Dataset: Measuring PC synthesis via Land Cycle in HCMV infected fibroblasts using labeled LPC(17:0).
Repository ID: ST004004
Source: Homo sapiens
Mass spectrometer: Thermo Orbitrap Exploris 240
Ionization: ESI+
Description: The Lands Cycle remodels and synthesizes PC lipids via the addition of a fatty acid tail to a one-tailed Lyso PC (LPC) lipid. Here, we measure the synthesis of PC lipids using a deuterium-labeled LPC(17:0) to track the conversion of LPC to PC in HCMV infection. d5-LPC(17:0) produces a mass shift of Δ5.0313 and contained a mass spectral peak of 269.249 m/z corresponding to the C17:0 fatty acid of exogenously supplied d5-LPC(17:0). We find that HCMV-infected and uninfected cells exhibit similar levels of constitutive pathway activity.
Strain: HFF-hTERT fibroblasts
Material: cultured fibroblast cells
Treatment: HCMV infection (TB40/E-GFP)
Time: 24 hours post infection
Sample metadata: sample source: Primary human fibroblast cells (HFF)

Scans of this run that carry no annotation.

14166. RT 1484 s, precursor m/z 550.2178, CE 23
m/z 58.8622 (19)  59.3779 (18)  96.2647 (15)  163.4872 (19)  202.0778 (100)  235.4064 (16)  258.9614 (17)

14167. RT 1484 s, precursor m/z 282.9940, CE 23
m/z 93.9910 (21)  112.1182 (23)  202.0775 (100)  211.2071 (22)  282.9944 (26)

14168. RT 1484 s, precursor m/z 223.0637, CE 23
m/z 63.0370 (14)  64.0764 (15)  202.0776 (76)  223.0636 (100)

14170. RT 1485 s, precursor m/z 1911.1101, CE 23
m/z 188.3195 (22)  198.7836 (25)  202.0781 (100)  235.1125 (23)  255.6406 (23)  304.3804 (23)  755.5917 (25)

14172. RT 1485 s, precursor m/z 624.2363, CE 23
m/z 106.9050 (23)  161.0153 (28)  202.0779 (100)  239.0955 (28)  249.8756 (23)  295.1037 (27)  295.1898 (23)  588.8651 (23)

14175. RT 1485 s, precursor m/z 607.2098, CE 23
m/z 148.1644 (20)  202.0775 (100)  225.0424 (22)  291.7459 (19)  413.8617 (21)

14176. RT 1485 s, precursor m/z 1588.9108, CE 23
m/z 178.8469 (18)  198.6028 (19)  202.0781 (100)  235.6111 (21)  668.1776 (20)  735.5988 (21)  812.8440 (23)

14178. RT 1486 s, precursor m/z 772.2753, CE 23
m/z 90.0103 (18)  93.9124 (19)  135.0403 (21)  202.0779 (100)  203.0813 (18)  254.9800 (16)  257.0160 (17)  303.2607 (18)  358.0694 (19)  676.3603 (18)

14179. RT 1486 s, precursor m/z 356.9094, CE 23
m/z 53.0522 (25)  91.0577 (27)  158.2049 (23)  202.0778 (100)  233.7891 (25)  285.0108 (30)  287.0066 (56)  301.6918 (30)

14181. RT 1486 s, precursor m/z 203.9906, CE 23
m/z 82.0341 (15)  82.9203 (16)  202.0777 (100)  203.9904 (88)

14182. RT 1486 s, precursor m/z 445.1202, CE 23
m/z 150.9580 (16)  202.0778 (100)  248.7536 (18)  251.7292 (20)  306.8235 (20)  359.0284 (43)  427.0453 (18)

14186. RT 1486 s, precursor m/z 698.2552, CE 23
m/z 80.9480 (28)  112.8459 (23)  202.0781 (100)  221.0842 (31)  234.0951 (26)  239.0954 (42)  295.1033 (39)  313.1149 (27)  369.1230 (53)  535.7557 (24)
